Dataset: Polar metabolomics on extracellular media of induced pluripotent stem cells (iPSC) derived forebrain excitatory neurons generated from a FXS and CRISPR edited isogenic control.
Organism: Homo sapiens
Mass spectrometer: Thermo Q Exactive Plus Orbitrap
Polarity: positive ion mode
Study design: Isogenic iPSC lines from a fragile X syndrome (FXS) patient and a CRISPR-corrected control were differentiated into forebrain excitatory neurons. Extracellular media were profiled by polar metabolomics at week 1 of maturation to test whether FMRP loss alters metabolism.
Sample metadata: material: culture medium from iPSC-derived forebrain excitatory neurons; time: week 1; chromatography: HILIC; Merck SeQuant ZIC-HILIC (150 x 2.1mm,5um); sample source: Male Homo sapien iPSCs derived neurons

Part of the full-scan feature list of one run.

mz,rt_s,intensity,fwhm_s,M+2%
115.050,660,2.7e4,106,-
405.913,660,2.7e4,15,-
98.985,660,2.5e4,35,-
290.269,660,2.4e4,16,-
412.891,660,2.1e4,12,-
196.170,660,2.0e4,9,-
209.165,660,2.0e4,13,-
70.066,662,1.9e5,28,-
161.096,662,1.1e5,216,-
396.913,662,6.9e4,16,-
470.881,662,5.2e4,15,-
127.123,662,4.4e4,45,-
480.791,662,3.6e4,13,-
121.076,662,3.1e4,57,-
229.236,662,2.7e4,22,-
264.884,662,2.4e4,18,-
137.107,662,2.2e4,12,-
684.202,662,2.1e4,16,-
174.076,663,1.3e5,16,-
366.909,663,5.4e4,10,-
190.071,663,4.3e4,12,-
475.836,663,4.1e4,15,-
166.123,663,3.8e4,135,-
252.977,663,3.1e4,9,-
309.964,663,3.1e4,15,-
486.858,663,2.8e4,10,-
147.065,663,2.5e4,37,-
252.159,663,2.4e4,12,-
220.916,663,2.4e4,15,-
368.942,663,2.4e4,10,-
159.100,663,2.2e4,10,-
228.123,663,2.1e4,15,-
276.964,664,7.3e4,19,-
212.106,664,6.6e4,23,-
401.869,664,6.5e4,19,-
338.924,664,4.7e4,19,-
212.104,664,4.5e4,23,-
166.014,664,4.4e4,19,-
194.137,664,3.8e4,143,-
169.072,664,3.0e4,89,-
